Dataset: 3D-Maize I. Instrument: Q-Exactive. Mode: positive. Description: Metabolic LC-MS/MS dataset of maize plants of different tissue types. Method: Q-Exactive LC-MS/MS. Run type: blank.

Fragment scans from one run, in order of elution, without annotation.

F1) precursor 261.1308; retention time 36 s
mz,intensity
86.061,4
86.098,3
87.045,9
132.102,2
149.025,2
151.197,2
155.073,14
158.081,18
172.099,5
237.910,5
261.131,100

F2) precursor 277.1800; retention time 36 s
mz,intensity
86.062,4
87.045,48
149.025,5
158.083,3
172.097,100
173.103,11
213.924,3

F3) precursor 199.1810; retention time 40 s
mz,intensity
88.970,17
100.077,37
125.004,18
128.144,100
128.951,85
131.976,16
135.946,41
146.961,78
153.956,36
155.975,33
158.964,33
177.956,30
194.947,19
199.181,38

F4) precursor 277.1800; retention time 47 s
mz,intensity
86.061,3
87.045,62
149.026,6
158.084,5
172.097,100
173.085,2
173.103,13
213.925,3
236.152,2

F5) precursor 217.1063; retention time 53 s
mz,intensity
87.045,13
111.046,28
129.057,12
155.070,66
157.026,56
158.031,7
158.083,18
173.081,31
190.955,9
193.949,9
194.944,100
195.946,11
212.957,15
217.106,75

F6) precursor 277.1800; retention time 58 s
mz,intensity
86.061,2
87.045,53
149.025,6
158.083,5
172.097,100
173.103,10
213.925,2

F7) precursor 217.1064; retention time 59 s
mz,intensity
86.061,4
87.046,10
111.046,23
129.056,5
155.070,48
157.026,37
158.031,12
158.083,10
173.081,22
190.955,7
194.944,100
195.947,10
212.957,11
217.106,57

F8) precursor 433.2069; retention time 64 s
mz,intensity
83.050,4
101.061,2
111.046,13
127.077,2
129.056,3
155.070,100
156.076,11
173.081,21
217.111,15
389.186,8
433.207,37

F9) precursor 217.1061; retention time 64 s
mz,intensity
83.050,5
87.045,12
101.061,15
111.044,28
129.056,16
155.073,69
156.075,6
157.026,36
158.083,12
173.083,32
194.944,100
195.946,10
212.957,15
217.110,66

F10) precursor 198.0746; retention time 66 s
mz,intensity
83.087,7
100.077,19
125.004,20
128.951,40
130.088,100
135.947,15
140.073,37
146.962,38
153.958,17
158.963,21
170.083,9
174.986,20
194.947,21
198.078,14

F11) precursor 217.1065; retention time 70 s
mz,intensity
86.061,5
87.045,11
101.060,24
111.046,22
129.056,10
144.103,5
155.070,58
156.076,5
157.026,31
158.031,10
173.083,28
194.944,100
212.958,10
217.106,59

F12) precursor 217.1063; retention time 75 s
mz,intensity
83.051,12
87.045,10
101.061,21
111.046,24
129.056,12
155.070,61
156.075,5
157.026,26
158.031,10
158.083,11
173.084,27
194.944,100
195.944,7
217.110,53

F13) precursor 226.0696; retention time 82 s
mz,intensity
90.977,77
100.112,67
155.058,28
158.083,100
163.941,12
165.042,38
169.075,7
170.081,41
180.068,20
184.971,7
203.940,8
208.064,37
208.947,6
209.167,13

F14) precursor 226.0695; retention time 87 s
mz,intensity
86.061,6
87.045,4
90.978,55
155.060,14
158.081,100
159.087,13
163.942,12
165.042,27
170.081,33
180.068,17
181.953,7
203.941,6
208.061,26
220.908,5

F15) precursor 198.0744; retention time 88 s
mz,intensity
88.969,5
100.077,18
125.003,14
128.951,35
130.086,100
131.091,8
135.947,6
140.071,33
146.961,27
153.958,8
158.964,11
174.985,14
194.946,13
198.074,13

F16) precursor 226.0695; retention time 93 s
mz,intensity
86.061,4
90.977,48
144.103,6
155.060,16
158.081,100
159.086,6
163.942,6
165.042,24
169.075,6
170.081,37
180.068,13
181.953,6
208.061,26
226.073,5

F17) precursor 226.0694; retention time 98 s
mz,intensity
86.061,11
90.977,50
130.088,18
144.104,12
155.058,17
158.081,100
158.966,4
163.942,4
165.044,21
170.081,27
180.068,12
203.941,5
208.060,18
226.070,4

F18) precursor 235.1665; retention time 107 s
mz,intensity
86.062,16
90.978,18
130.086,100
155.072,9
169.935,7
173.083,17
183.914,7
190.109,8
201.925,20
203.940,8
213.923,66
217.109,9
219.937,7
231.935,6

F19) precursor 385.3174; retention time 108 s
mz,intensity
83.116,2
87.046,3
96.082,4
103.040,4
114.093,5
209.168,26
210.170,4
227.179,17
280.240,3
322.249,72
323.259,17
340.259,100
341.264,35
347.105,3

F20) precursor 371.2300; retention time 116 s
mz,intensity
80.009,4
89.060,100
102.045,6
103.040,6
133.086,66
177.114,7
327.204,11

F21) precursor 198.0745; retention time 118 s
mz,intensity
100.077,25
125.003,27
128.951,40
130.086,100
131.091,6
135.947,18
140.071,47
146.961,46
153.958,14
158.005,10
158.963,16
174.988,17
176.015,10
194.947,11

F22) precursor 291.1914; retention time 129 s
mz,intensity
86.061,3
87.046,73
88.049,2
101.061,32
123.118,2
130.087,3
139.040,2
172.097,91
173.103,10
186.113,100
187.119,11
202.110,3

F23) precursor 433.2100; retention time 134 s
mz,intensity
83.051,8
87.046,12
89.060,14
101.061,3
111.046,14
127.077,3
129.056,3
133.088,11
155.070,100
156.074,13
173.083,26
217.107,16
389.188,12
433.207,47

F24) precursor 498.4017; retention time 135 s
mz,intensity
96.082,6
114.092,14
172.097,17
186.115,10
209.165,20
226.195,8
228.163,7
254.104,6
268.120,10
322.249,26
435.333,52
436.335,15
453.343,100
454.346,34

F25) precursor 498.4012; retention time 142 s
mz,intensity
96.081,5
114.092,18
209.165,21
210.168,3
226.192,7
228.159,6
322.248,24
323.253,4
340.259,5
435.333,51
436.336,19
453.343,100
454.346,35
455.348,5

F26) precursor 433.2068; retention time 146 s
mz,intensity
83.050,8
87.045,2
90.978,3
101.061,3
111.046,16
127.077,2
129.056,4
155.070,100
156.076,10
166.051,3
173.081,20
217.110,17
389.188,7
433.206,41

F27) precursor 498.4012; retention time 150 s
mz,intensity
100.113,7
209.168,17
210.151,8
226.195,4
435.342,21
453.344,100
454.346,33
455.361,5

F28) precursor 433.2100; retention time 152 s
mz,intensity
83.050,6
87.045,15
101.061,10
111.046,14
127.077,3
129.056,6
155.070,100
156.074,11
173.081,19
202.110,8
216.126,3
217.107,14
389.189,8
433.207,46

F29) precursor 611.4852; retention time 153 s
mz,intensity
96.082,6
114.092,22
209.165,17
226.195,8
228.160,10
303.051,10
322.255,18
339.281,5
435.335,17
548.417,35
549.419,16
566.427,100
567.431,41
568.441,6

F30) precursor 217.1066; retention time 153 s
mz,intensity
83.051,7
86.062,14
87.046,54
101.061,16
111.046,29
129.057,15
155.073,53
157.029,8
158.084,100
172.100,17
173.084,46
174.087,6
194.947,12
217.110,54

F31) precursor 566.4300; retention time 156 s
mz,intensity
84.082,7
96.082,6
114.093,32
209.168,23
226.195,6
228.163,11
322.255,17
341.249,4
435.343,17
436.342,6
485.293,4
548.418,42
549.430,15
566.428,100

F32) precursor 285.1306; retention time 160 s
mz,intensity
81.071,5
86.061,5
86.122,3
89.061,3
101.089,3
123.118,7
133.066,3
143.096,5
145.051,4
168.140,3
202.110,12
221.943,3
285.131,100

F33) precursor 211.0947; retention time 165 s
mz,intensity
83.023,4
86.061,2
88.077,3
91.056,9
98.985,3
107.087,2
119.086,2
130.086,100
144.067,2
144.103,3
149.097,4
151.114,2
211.095,15

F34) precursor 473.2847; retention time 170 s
mz,intensity
87.045,4
89.061,11
102.093,6
107.087,11
125.096,33
133.087,5
162.078,14
202.107,28
326.202,16
333.172,17
373.197,52
374.204,12
426.292,4
473.285,100

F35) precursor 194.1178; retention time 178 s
mz,intensity
89.061,2
107.051,3
109.960,3
113.966,2
135.046,48
136.049,5
140.072,1
149.964,2
150.057,9
170.976,1
172.980,2
177.057,2
178.053,13
194.121,100

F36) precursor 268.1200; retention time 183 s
mz,intensity
87.045,61
95.087,6
101.061,41
107.087,7
109.102,7
143.095,6
172.099,57
174.980,6
186.115,100
187.117,9
200.131,7
244.886,8
245.050,15
268.119,11

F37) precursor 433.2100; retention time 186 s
mz,intensity
83.051,7
87.045,3
89.061,7
91.924,3
111.045,16
127.077,3
129.056,3
155.070,100
156.074,11
173.083,23
202.109,2
217.110,16
389.188,9
433.207,38

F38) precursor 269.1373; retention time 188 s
mz,intensity
81.071,9
87.045,8
101.060,8
103.076,4
109.102,4
133.066,14
158.826,4
172.098,13
186.114,5
197.989,4
210.185,37
227.214,7
253.148,4
269.136,100

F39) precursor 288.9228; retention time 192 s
mz,intensity
81.071,7
86.061,3
87.045,6
90.977,100
101.061,5
102.093,3
118.995,3
123.118,10
172.098,10
186.114,5
190.127,3
202.110,17
220.938,29
226.270,3

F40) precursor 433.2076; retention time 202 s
mz,intensity
83.051,6
87.045,2
89.061,2
90.978,2
111.044,12
127.077,3
129.056,6
155.070,100
156.076,14
173.081,23
217.111,15
389.189,8
433.206,35

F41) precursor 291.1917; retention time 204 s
mz,intensity
81.071,4
87.046,60
90.978,4
101.060,47
108.995,3
123.119,5
130.088,3
143.096,4
172.097,100
173.102,12
186.112,77
187.118,13
202.111,13

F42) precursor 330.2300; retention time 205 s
mz,intensity
81.071,8
87.045,6
123.118,8
154.933,6
172.943,57
190.953,100
195.962,23
202.109,7
208.966,5
209.121,18
213.970,32
253.147,7
303.085,19
308.903,7

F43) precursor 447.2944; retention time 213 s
mz,intensity
110.146,2
133.067,12
134.070,2
143.095,2
157.179,2
198.941,2
447.293,100

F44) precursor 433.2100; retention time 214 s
mz,intensity
83.050,6
87.045,2
111.046,16
127.077,6
129.056,5
155.070,100
156.074,13
173.081,21
174.087,2
202.109,2
217.108,16
389.188,8
390.190,3
433.207,45

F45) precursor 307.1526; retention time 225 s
mz,intensity
81.071,5
123.118,5
151.823,3
205.939,4
222.183,4
307.152,100

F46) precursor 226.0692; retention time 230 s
mz,intensity
83.087,8
84.961,10
90.977,100
95.087,7
130.088,10
158.081,62
158.967,10
162.010,9
163.942,7
165.042,16
170.081,22
180.067,8
208.061,20
209.155,7

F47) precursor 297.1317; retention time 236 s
mz,intensity
81.071,4
95.087,4
107.087,4
119.087,3
123.118,3
124.114,3
133.065,19
199.151,11
232.932,16
235.172,4
245.156,5
250.940,22
263.166,4
297.131,100

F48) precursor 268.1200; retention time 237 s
mz,intensity
81.071,21
87.045,53
95.087,8
101.060,66
123.119,28
124.114,35
136.054,12
143.095,10
172.099,65
186.112,100
187.118,8
193.141,18
202.109,9
268.121,31

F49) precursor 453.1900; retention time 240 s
mz,intensity
101.061,2
110.905,1
128.965,1
203.033,1
211.096,1
221.266,1
362.348,1
453.189,100

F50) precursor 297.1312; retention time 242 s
mz,intensity
81.071,2
84.961,2
95.087,2
133.065,20
134.069,2
143.095,2
176.939,2
204.936,2
214.918,2
225.112,3
232.931,5
250.939,10
251.128,3
297.131,100

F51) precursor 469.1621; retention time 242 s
mz,intensity
87.045,66
93.101,53
101.061,100
127.122,52
133.066,55
162.796,47
203.018,53
221.839,49
239.131,51
242.971,60
254.103,63
265.842,51
285.185,62
451.178,77

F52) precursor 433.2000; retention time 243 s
mz,intensity
83.050,8
97.103,6
111.045,14
125.098,7
129.056,5
155.070,100
156.076,7
173.081,19
189.115,7
217.107,15
227.128,15
245.142,5
389.188,6
415.241,8

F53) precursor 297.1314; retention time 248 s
mz,intensity
81.071,4
83.087,4
95.087,3
112.089,3
123.118,3
130.907,3
133.065,74
134.070,4
232.931,16
250.943,20
251.128,4
297.131,100

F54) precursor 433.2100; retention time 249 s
mz,intensity
81.071,2
83.051,6
101.061,4
111.046,15
123.118,2
127.077,6
129.056,3
155.070,100
156.074,10
173.081,27
174.086,3
217.111,16
389.180,10
433.206,41

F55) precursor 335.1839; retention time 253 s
mz,intensity
123.118,9
133.066,8
158.125,4
202.110,8
212.156,5
335.188,100

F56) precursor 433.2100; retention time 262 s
mz,intensity
83.050,8
83.087,3
111.044,20
127.077,7
129.056,7
155.070,100
156.076,10
173.081,25
174.086,2
217.107,16
227.132,6
389.180,9
399.245,6
433.207,40

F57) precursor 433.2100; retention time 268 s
mz,intensity
83.050,2
101.061,2
105.071,2
111.044,14
127.077,5
129.056,6
155.070,100
156.076,10
173.081,23
202.110,2
217.111,16
389.189,9
433.206,37

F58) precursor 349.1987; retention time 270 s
mz,intensity
90.978,27
91.055,9
220.936,6
256.268,9
349.199,100

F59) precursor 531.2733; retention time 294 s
mz,intensity
91.055,3
100.114,3
117.139,4
119.086,100
120.089,10
133.065,13

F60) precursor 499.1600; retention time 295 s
mz,intensity
86.097,100
116.987,6
119.087,4
134.998,4
143.003,18
161.012,24
185.012,18
203.025,5
277.080,12
451.179,13
453.165,8
471.178,13
472.176,4
499.164,31

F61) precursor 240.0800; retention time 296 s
mz,intensity
81.071,10
83.087,7
87.045,67
95.087,8
105.034,36
107.087,8
109.103,8
121.103,6
158.081,30
163.039,41
172.097,100
173.103,8
177.166,9
209.062,6

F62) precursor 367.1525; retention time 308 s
mz,intensity
81.071,1
85.102,1
86.061,2
95.087,1
98.986,2
149.026,1
187.038,1
198.968,10
199.172,1
281.296,4
282.302,2
321.246,3
322.250,1
367.152,100

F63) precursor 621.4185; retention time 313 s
mz,intensity
89.061,1
621.418,100

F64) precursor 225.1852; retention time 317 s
mz,intensity
81.070,29
83.086,100
85.029,88
90.977,35
95.086,42
97.065,25
97.102,18
109.101,45
113.061,17
123.117,23
129.127,21
179.182,18
207.174,37
225.189,78

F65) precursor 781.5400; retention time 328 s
mz,intensity
81.070,3
86.097,16
95.086,3
125.000,4
146.982,26
184.073,69
185.077,2
597.486,6
598.489,6
599.496,2
721.478,4
722.481,5
723.489,2
781.528,100

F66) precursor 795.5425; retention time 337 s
mz,intensity
86.097,2
89.061,1
146.982,2
184.073,8
195.005,1
795.544,100

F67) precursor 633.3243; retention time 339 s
mz,intensity
89.060,23
133.088,17
142.940,5
239.089,9
255.237,13
265.105,4
283.267,9
513.376,100
514.379,33
515.391,4
553.383,12
554.476,11

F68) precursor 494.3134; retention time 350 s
mz,intensity
89.060,8
133.086,5
283.263,20
284.266,5
369.297,100
370.301,27
371.303,3
413.324,32
414.327,25
415.330,4
449.254,3

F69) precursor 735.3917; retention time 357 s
mz,intensity
81.071,1
89.061,3
95.087,1
133.088,2
134.982,3
184.073,2
269.247,2
612.504,4
615.444,16
616.447,5
617.463,1
623.508,1
656.544,1
735.393,100

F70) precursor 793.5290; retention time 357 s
mz,intensity
85.077,100
86.080,4
131.082,18

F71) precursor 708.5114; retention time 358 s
mz,intensity
327.078,9
383.140,27
384.143,8
439.203,55
440.206,19
495.265,100
496.269,41
497.272,6
551.328,51
552.331,26
607.391,46
608.394,26
663.453,42
664.456,27

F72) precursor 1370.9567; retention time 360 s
mz,intensity
327.077,4
383.140,16
439.203,47
440.206,12
495.265,100
496.269,31
551.328,52
552.331,18
607.390,46
608.394,17
663.453,68
664.456,29
708.511,7
709.515,3

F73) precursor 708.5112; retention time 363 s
mz,intensity
327.077,8
383.140,21
384.144,7
439.203,50
440.206,17
495.266,100
496.269,40
497.272,6
551.328,52
552.332,24
607.391,45
608.394,24
663.453,37
664.457,23

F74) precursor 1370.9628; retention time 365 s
mz,intensity
117.092,5
383.140,17
439.203,49
440.207,11
495.266,100
496.268,26
551.328,58
552.331,18
607.391,50
608.394,19
663.453,76
664.457,34
708.508,9
709.523,4

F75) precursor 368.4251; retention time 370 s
mz,intensity
81.071,1
83.087,2
85.102,1
95.087,2
97.103,2
109.103,2
123.118,1
135.118,1
137.133,1
324.326,15
325.330,2
327.231,1
353.347,1
368.425,100

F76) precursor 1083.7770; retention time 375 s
mz,intensity
78.087,1
111.134,1
221.916,1
272.267,1
319.929,1
343.890,1
485.391,2
519.265,1
530.413,1
587.334,1
790.798,1
918.892,1
1083.773,100

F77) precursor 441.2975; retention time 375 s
mz,intensity
81.071,84
83.087,85
85.029,45
87.045,55
95.086,100
97.102,56
109.102,82
123.118,42
177.116,38
179.928,36
183.070,43
202.108,56
315.161,83
401.349,41

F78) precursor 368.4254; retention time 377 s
mz,intensity
81.071,1
83.087,1
95.087,2
97.102,1
109.103,2
111.118,1
324.326,13
325.329,2
327.234,1
353.346,1
368.425,100

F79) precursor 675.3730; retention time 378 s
mz,intensity
81.071,1
89.061,1
109.102,1
117.093,1
142.940,1
239.090,1
265.106,1
555.341,1
555.424,12
556.427,5
595.425,1
596.520,1
675.372,100

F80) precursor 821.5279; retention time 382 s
mz,intensity
85.102,4
89.061,10
111.045,9
117.092,9
129.056,5
269.247,17
283.263,100
284.271,11
311.295,15
482.314,8
495.292,20
709.415,29
710.428,12
755.459,24

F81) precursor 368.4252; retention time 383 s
mz,intensity
81.071,1
95.087,1
109.102,1
324.326,13
325.329,2
327.236,1
368.425,100

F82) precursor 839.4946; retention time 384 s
mz,intensity
81.071,4
87.045,3
89.061,4
227.180,6
227.200,100
228.204,6
353.267,8
375.258,5
583.264,5
613.480,58
614.484,27
615.492,6
839.502,8

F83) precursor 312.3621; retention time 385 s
mz,intensity
85.102,1
91.056,1
279.234,1
296.335,1
312.362,100

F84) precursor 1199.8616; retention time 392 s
mz,intensity
80.935,1
152.096,1
163.019,1
534.068,1
944.797,2
1199.857,100

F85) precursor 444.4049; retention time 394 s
mz,intensity
81.071,2
95.087,2
109.102,2
203.131,7
311.262,5
311.294,100
312.298,28
325.314,4
444.404,33

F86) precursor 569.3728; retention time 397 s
mz,intensity
81.071,6
121.103,4
124.021,3
185.119,5
192.166,4
263.000,3
311.300,12
332.096,3
355.943,3
561.780,3
569.379,100

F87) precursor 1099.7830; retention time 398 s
mz,intensity
105.002,7
155.001,6
167.898,6
171.875,6
263.202,6
313.181,100
314.188,6
329.159,7
531.055,6
553.389,94
554.392,32
569.364,89
570.380,25
606.267,5

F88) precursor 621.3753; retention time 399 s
mz,intensity
263.200,5
313.129,3
313.180,100
314.184,20
315.178,5
553.268,3
553.390,94
554.393,40
555.390,10

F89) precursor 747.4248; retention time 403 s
mz,intensity
81.071,2
87.045,2
89.061,2
102.069,1
109.103,2
117.092,6
168.799,1
175.134,2
184.076,2
621.426,2
627.482,13
628.493,3
661.546,3
747.428,100

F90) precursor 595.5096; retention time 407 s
mz,intensity
83.087,2
87.045,2
89.061,3
109.102,4
133.087,2
299.197,15
300.205,3
317.208,100
318.212,24
352.895,2
481.373,2
548.750,2
566.942,2
595.507,38

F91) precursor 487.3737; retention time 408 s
mz,intensity
90.978,2
148.984,10
152.180,2
188.002,2
190.092,2
216.972,3
299.909,2
341.889,2
455.349,45
456.353,20
481.898,2
487.373,100
